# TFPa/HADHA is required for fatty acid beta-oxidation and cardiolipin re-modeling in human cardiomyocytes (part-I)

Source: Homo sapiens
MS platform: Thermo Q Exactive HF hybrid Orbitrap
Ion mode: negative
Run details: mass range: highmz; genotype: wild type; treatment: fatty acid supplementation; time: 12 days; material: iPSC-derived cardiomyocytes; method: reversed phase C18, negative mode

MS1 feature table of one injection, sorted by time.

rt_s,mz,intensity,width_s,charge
494,1739.920,2.8e4,3,-
494,1720.909,2.8e4,1,-
494,1717.922,2.7e4,5,1
494,1417.914,2.6e4,1,-
494,1653.953,1.1e5,5,-
494,1741.964,2.9e4,5,1
494,1737.939,2.4e4,2,-
494,1559.961,1.4e5,5,-
494,1582.946,1.1e5,5,-
494,1646.956,1.0e5,5,-
494,1512.939,9.0e4,4,-
494,1565.957,8.1e4,5,-
494,1593.934,6.0e4,5,1
494,1621.996,5.7e4,3,-
494,1641.925,4.5e4,4,-
494,1721.921,3.3e4,2,-
494,1758.943,2.1e4,3,-
495,1592.927,1.8e4,4,-
495,1473.759,1.0e5,4,1
495,1654.957,1.0e5,5,1
495,1557.925,1.0e5,6,-
495,1560.965,7.3e4,4,-
495,1662.947,7.2e4,5,-
495,1513.937,6.0e4,5,1
495,1640.927,5.9e4,5,-
495,1675.939,4.6e4,5,-
495,1678.927,4.0e4,1,-
495,1480.991,3.9e4,3,-
495,1736.955,3.2e4,2,-
495,1666.929,3.0e4,3,-
495,1711.908,2.1e4,1,-
495,1757.933,1.9e4,4,-
495,1599.949,1.0e5,5,-
495,1493.452,4.2e4,4,-
495,1721.928,3.6e4,5,-
495,1616.916,3.2e4,2,1
495,1603.931,2.7e4,1,-
495,1719.919,2.5e4,1,-
495,1697.904,2.3e4,1,-
495,1475.156,4.7e4,3,-
495,1345.917,3.8e4,5,-
495,1347.922,2.0e4,1,-
495,1622.996,5.2e4,2,1
495,1735.947,3.3e4,3,-
495,1723.913,2.1e4,3,-
495,1624.913,1.8e4,3,-
495,1740.920,1.7e4,5,-
496,1645.952,9.1e4,5,-
496,1647.960,5.1e4,4,1
496,1681.951,3.4e4,4,1
496,1744.933,3.0e4,4,-
496,1494.457,2.2e4,2,-
496,1481.986,1.8e4,2,-
496,1661.983,7.0e4,5,-
496,1596.894,4.6e4,4,1
496,1676.938,4.4e4,5,-
496,1667.932,3.7e4,2,1
496,1684.935,3.5e4,4,1
496,1591.922,3.3e4,3,-
496,1585.943,2.2e4,3,1
496,1540.949,2.2e4,4,-
496,1637.926,8.5e4,6,-
496,1600.951,8.3e4,5,1
496,1474.202,7.9e4,3,1
496,1657.919,4.2e4,4,-
496,1561.964,3.2e4,2,1
496,1727.961,3.0e4,4,-
496,1279.998,2.7e4,2,-
496,1346.921,2.6e4,5,-
496,1722.934,2.5e4,2,-
496,1460.958,2.5e4,4,-
496,1693.898,2.4e4,2,-
496,1638.903,6.8e4,5,1
496,1663.946,5.6e4,5,-
496,1536.955,3.7e4,5,-
496,1713.927,2.9e4,4,1
496,1718.920,2.8e4,2,-
496,1679.946,2.7e4,4,-
496,1595.897,2.6e4,5,-
496,1764.945,1.9e4,3,-
496,1698.876,1.7e4,2,-
496,1438.975,6.2e4,4,-
496,1545.958,4.5e4,2,-
496,1604.925,2.5e4,2,-
496,1729.953,2.5e4,2,1
496,1705.907,1.7e4,2,-
497,1469.368,4.1e4,4,1
497,1765.935,1.7e4,1,-
497,1457.948,1.2e5,5,1
497,1461.337,7.6e4,3,1
497,1546.973,4.7e4,5,1
497,1459.337,3.7e4,3,-
497,1607.945,2.3e4,2,-
497,1757.946,2.0e4,2,-
497,1604.947,1.9e4,1,-
497,1568.927,1.8e4,1,-
497,1649.927,1.7e4,1,-
497,1486.355,5.0e4,3,1
497,1738.924,1.8e4,3,-
497,1642.927,1.8e4,1,-
